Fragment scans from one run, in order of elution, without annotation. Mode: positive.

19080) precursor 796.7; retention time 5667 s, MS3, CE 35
#MZ	Abundance
534.7	0.25
559.3	1.00

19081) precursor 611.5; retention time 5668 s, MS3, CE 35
#MZ	Abundance
221.3	0.04
223.4	0.08
235.3	0.04
253.2	0.04
265.0	0.06
297.2	0.09
305.2	0.06
319.4	0.04
351.2	0.04
371.7	0.06
385.5	0.08
407.6	0.06
425.4	0.21
441.5	0.09
457.4	0.04
475.2	0.05
481.6	0.05
495.5	0.05
519.5	0.20
537.5	0.25
548.3	0.04
555.4	0.38
593.3	1.00
594.3	0.07

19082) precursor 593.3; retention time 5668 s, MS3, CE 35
#MZ	Abundance
483.6	0.05
533.5	0.13
539.5	0.17
547.3	1.00
548.3	0.56
549.6	0.18
566.2	0.19
574.9	0.14
576.5	0.09
578.3	0.51
579.2	0.12

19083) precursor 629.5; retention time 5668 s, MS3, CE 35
#MZ	Abundance
253.0	0.12
259.4	0.06
317.7	0.23
369.6	0.06
371.4	0.16
381.5	0.08
385.7	0.15
408.5	0.10
431.5	0.05
443.5	0.09
457.7	0.11
501.7	0.14
509.5	0.24
593.6	0.24
611.6	1.00

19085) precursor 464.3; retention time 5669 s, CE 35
#MZ	Abundance
292.4	0.04
310.3	0.30
446.3	1.00

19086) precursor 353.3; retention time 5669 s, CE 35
#MZ	Abundance
243.2	0.08
261.3	0.27
335.3	1.00

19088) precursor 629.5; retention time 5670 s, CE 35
#MZ	Abundance
515.5	0.15
537.9	0.06
551.3	0.06
552.2	0.06
555.5	0.09
556.3	0.30
557.6	0.05
569.2	0.08
570.3	0.22
593.4	0.54
594.3	0.09
611.0	0.11
611.6	1.00
612.5	0.12

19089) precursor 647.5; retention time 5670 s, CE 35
#MZ	Abundance
267.1	0.06
274.6	0.06
347.3	0.07
374.9	0.04
589.6	0.06
611.7	0.37
629.5	1.00

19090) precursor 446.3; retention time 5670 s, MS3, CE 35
#MZ	Abundance
292.4	1.00

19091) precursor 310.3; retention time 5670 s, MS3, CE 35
#MZ	Abundance
93.1	0.10
108.9	0.78
128.0	0.76
214.3	0.19
228.7	0.15
250.5	0.16
292.6	1.00

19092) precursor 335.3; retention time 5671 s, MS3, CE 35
#MZ	Abundance
133.1	0.04
172.9	0.07
235.0	0.06
241.5	0.10
259.3	0.09
277.2	1.00
317.1	0.07

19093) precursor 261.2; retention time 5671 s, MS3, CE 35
#MZ	Abundance
116.9	0.10
135.2	0.09
154.6	0.25
161.1	0.09
173.0	0.14
187.3	0.05
243.2	1.00

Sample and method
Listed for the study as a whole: food metagenome, blank sample
MS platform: LTQ-FT (Thermo Fisher Scientific)
This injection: food: Pork hum; organism: food metagenome
Data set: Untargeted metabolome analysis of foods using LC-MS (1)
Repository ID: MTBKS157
